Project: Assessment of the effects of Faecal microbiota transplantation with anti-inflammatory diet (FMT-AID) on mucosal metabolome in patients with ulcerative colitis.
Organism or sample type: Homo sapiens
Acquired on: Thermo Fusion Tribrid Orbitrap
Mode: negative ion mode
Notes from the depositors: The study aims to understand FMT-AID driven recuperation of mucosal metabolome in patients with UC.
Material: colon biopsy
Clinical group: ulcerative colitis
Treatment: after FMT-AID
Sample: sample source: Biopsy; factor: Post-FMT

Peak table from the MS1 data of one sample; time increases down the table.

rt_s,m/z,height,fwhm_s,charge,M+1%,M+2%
296,360.1779,9.4e3,12,-,-,-
296,506.2006,9.3e3,7,-,-,-
296,221.0820,8.3e3,91,-,-,-
296,90.9081,6.5e3,130,-,-,-
297,473.2368,3.5e4,9,-,-,-
297,449.1793,2.4e4,7,-,-,-
297,438.0746,2.2e4,43,-,-,-
297,88.0403,1.9e4,12,-,-,-
297,440.2629,1.1e4,7,-,-,-
297,359.1574,9.4e3,7,-,-,-
297,268.8686,9.3e3,52,-,-,-
297,241.8922,7.9e3,53,-,-,-
297,171.9469,6.9e3,48,-,-,-
299,549.0879,6.8e4,53,-,-,-
299,275.0887,1.7e4,7,-,-,-
299,135.9019,7.9e3,52,-,-,-
299,222.9499,7.6e3,27,-,-,-
299,116.9315,7.6e3,9,-,-,-
301,244.1304,2.7e4,11,-,-,-
301,229.8743,1.9e4,146,-,-,-
301,206.0459,1.8e4,7,-,-,-
301,486.2572,1.7e4,7,-,-,-
301,336.8908,1.1e4,142,-,-,-
301,162.9337,1.1e4,44,-,-,-
301,298.1775,8.6e3,7,-,-,-
301,342.1495,7.0e3,7,-,-,-
301,452.9231,6.7e3,25,-,-,-
301,424.8182,6.2e3,9,-,-,-
303,91.0133,4.4e4,21,-,-,-
303,90.9940,4.2e4,20,-,-,-
303,314.1724,2.1e4,9,-,-,-
303,166.9243,1.6e4,315,-,-,-
303,89.0336,1.4e4,215,-,-,-
303,116.9304,1.3e4,64,-,-,-
303,89.0149,1.2e4,53,-,-,-
303,332.1465,1.1e4,11,-,-,-
303,514.8936,1.1e4,50,-,-,-
303,143.9346,9.7e3,75,-,-,-
303,403.8786,9.3e3,123,-,-,-
303,155.0713,7.1e3,32,-,-,-
303,399.2251,6.7e3,12,-,-,-
303,174.9824,5.8e3,9,-,-,-
303,479.1898,5.7e3,7,-,-,-
304,227.1402,8.8e4,12,1,14,-
304,89.0254,2.2e4,25,-,-,-
304,371.1938,1.7e4,11,-,-,-
304,430.2310,1.4e4,9,-,-,-
304,295.1277,1.1e4,9,-,-,-
304,150.9815,7.6e3,119,-,-,-
304,283.9135,7.6e3,41,-,-,-
304,111.0450,6.0e3,23,-,-,-
306,588.1101,1.1e5,50,-,-,-
306,727.4003,6.6e4,9,1,39,-
306,353.8962,2.6e4,144,-,-,-
306,154.0509,2.6e4,12,-,-,-
306,205.0718,2.6e4,412,-,-,-
306,375.8781,1.7e4,52,-,-,-
306,274.1411,1.4e4,9,-,-,-
306,286.9699,1.1e4,218,-,-,-
306,232.0286,1.0e4,9,-,-,-
306,116.9143,8.1e3,46,-,-,-
306,140.0117,7.8e3,23,-,-,-
306,231.8714,6.9e3,23,-,-,-
306,403.1837,6.1e3,18,-,-,-
306,253.9189,6.0e3,23,-,-,-
308,335.8911,6.6e4,188,-,-,-
308,417.2358,6.5e4,9,-,-,-
308,269.1145,3.7e4,9,-,-,-
308,498.2685,3.2e4,7,-,-,-
308,318.1131,2.9e4,9,-,-,-
308,186.0771,1.3e4,453,-,-,-
308,376.0864,1.2e4,171,-,-,-
308,443.8656,1.0e4,30,-,-,-
308,341.1833,7.7e3,12,-,-,-
308,182.0458,7.6e3,14,-,-,-
308,254.9171,7.4e3,37,-,-,-
308,142.9531,6.8e3,23,-,-,-
308,316.8875,6.5e3,12,-,-,-
308,154.9961,5.7e3,30,-,-,-
310,253.1195,2.4e4,7,-,-,-
310,248.9001,1.3e4,174,-,-,-
310,392.1578,1.2e4,14,-,-,-
310,273.1093,7.7e3,9,-,-,-
310,229.0120,7.6e3,11,-,-,-
310,174.9604,7.6e3,50,-,-,-
310,390.8745,7.6e3,27,-,-,-
310,224.9994,7.3e3,48,-,-,-
310,612.1214,7.3e3,30,-,-,-
310,172.0615,6.7e3,16,-,-,-
310,627.1329,6.5e3,12,-,-,-
310,337.8883,6.5e3,48,-,-,-
310,356.8308,6.2e3,21,-,-,-
312,251.1039,5.3e4,11,-,-,-
312,189.0768,2.6e4,12,-,-,-
312,332.1251,2.3e4,7,-,-,-
312,89.0256,2.2e4,36,-,-,-
312,218.9824,2.0e4,226,-,-,-
312,238.9969,8.9e3,44,-,-,-
312,434.2147,7.9e3,11,-,-,-
312,132.8677,7.5e3,21,-,-,-
313,288.1567,1.0e5,12,1,18,-
313,176.0386,4.7e4,11,-,-,-
313,263.0093,3.9e4,201,-,-,-
313,278.1148,2.7e4,9,-,-,-
313,589.1139,2.3e4,48,-,-,-
313,186.9295,2.0e4,171,-,-,-
313,356.1446,1.0e4,11,-,-,-
313,173.1183,7.8e3,89,-,-,-
313,417.1994,6.9e3,12,-,-,-
313,232.9319,6.9e3,21,-,-,-
313,576.8640,6.2e3,18,-,-,-
315,628.0703,3.3e4,128,1,26,-
315,373.1731,2.2e4,12,-,-,-
315,383.0976,2.1e4,11,-,-,-
315,472.0701,2.0e4,7,-,-,-
315,512.0587,2.0e4,9,-,-,-
315,482.2164,1.7e4,7,-,-,-
315,335.1364,1.6e4,18,-,-,-
315,298.1775,1.5e4,7,-,-,-
315,534.0406,1.5e4,7,-,-,-
315,480.0680,1.3e4,7,-,-,-
315,261.9783,1.1e4,7,-,-,-
315,175.0975,1.0e4,9,-,-,-
315,540.0577,9.9e3,7,-,-,-
317,185.0431,7.3e4,9,-,-,-
317,316.1516,3.8e4,14,-,-,-
317,146.9232,3.0e4,9,-,-,-
317,202.0333,2.4e4,7,-,-,-
317,247.0138,2.1e4,7,-,-,-
317,323.0887,1.6e4,7,-,-,-
317,482.0262,1.4e4,9,-,-,-
317,315.1676,1.4e4,20,-,-,-
317,308.1253,1.2e4,9,-,-,-
317,481.0177,8.3e3,7,-,-,-
317,324.1931,7.6e3,18,-,-,-
317,103.9200,5.3e3,20,-,-,-
319,458.2259,1.8e4,11,-,-,-
319,175.0611,1.7e4,12,-,-,-
319,289.0808,1.6e4,9,-,-,-
319,610.0597,1.1e4,82,-,-,-
319,365.1468,7.8e3,14,-,-,-
319,147.0661,6.9e3,18,-,-,-
319,395.1572,6.8e3,9,-,-,-
320,167.0325,4.0e4,9,-,-,-
320,346.1622,3.0e4,20,-,-,-
320,213.0381,2.1e4,7,-,-,-
320,101.0606,1.1e4,7,-,-,-
320,201.0769,7.9e3,9,-,-,-
320,329.1832,7.6e3,12,-,-,-
320,172.9579,7.0e3,80,-,-,-
320,201.9061,6.1e3,25,-,-,-
320,162.0196,5.8e3,12,-,-,-
322,330.2037,1.2e4,18,-,-,-
322,83.0501,1.1e4,7,-,-,-
322,208.9343,8.7e3,25,-,-,-
322,121.9439,8.1e3,37,-,-,-
322,305.0815,5.9e3,9,-,-,-
324,339.0576,1.0e5,9,1,14,-
324,333.0407,9.3e4,9,1,17,-
324,394.0107,4.0e4,7,-,-,-
324,298.1410,3.8e4,7,-,-,-
324,401.0281,3.5e4,9,-,-,-
324,348.0052,3.4e4,7,-,-,-
324,238.0545,2.9e4,12,-,-,-
324,407.0451,2.3e4,7,-,-,-
324,304.5262,2.0e4,105,-,-,-
324,469.0153,2.0e4,7,-,-,-
324,462.0671,1.8e4,146,-,-,-
324,461.9981,1.5e4,7,-,-,-
324,443.9931,1.4e4,7,-,-,-
324,229.1559,1.3e4,9,-,-,-
324,355.1989,8.5e3,20,-,-,-
324,115.0206,7.4e3,37,-,-,-
324,162.9823,7.0e3,32,-,-,-
324,139.0148,7.0e3,23,-,-,-
324,137.9911,6.7e3,25,-,-,-
326,667.0926,5.3e4,126,-,-,-
326,393.1782,3.8e4,9,-,-,-
326,456.2102,2.4e4,7,-,-,-
326,351.0134,1.6e4,7,-,-,-
326,235.1089,1.5e4,9,-,-,-
326,118.9326,1.2e4,497,-,-,-
328,497.1892,5.2e4,9,-,-,-
328,583.3604,3.1e4,9,-,-,-
328,345.0529,2.0e4,11,-,-,-
328,278.1148,1.6e4,7,-,-,-
328,387.1888,1.4e4,20,-,-,-
328,306.0768,1.3e4,16,-,-,-
328,199.0877,1.0e4,7,-,-,-
328,204.9667,6.7e3,44,-,-,-
328,138.9800,6.5e3,67,-,-,-
328,225.1134,5.7e3,9,-,-,-
329,291.1352,9.5e4,9,-,-,-
329,142.0661,5.5e4,7,-,-,-
329,91.0056,5.2e4,9,-,-,-
329,464.2153,4.0e4,7,-,-,-
329,474.2345,1.4e4,7,-,-,-
329,173.5395,1.0e4,12,-,-,-
329,162.9336,9.4e3,20,-,-,-
329,139.0035,8.7e3,153,-,-,-
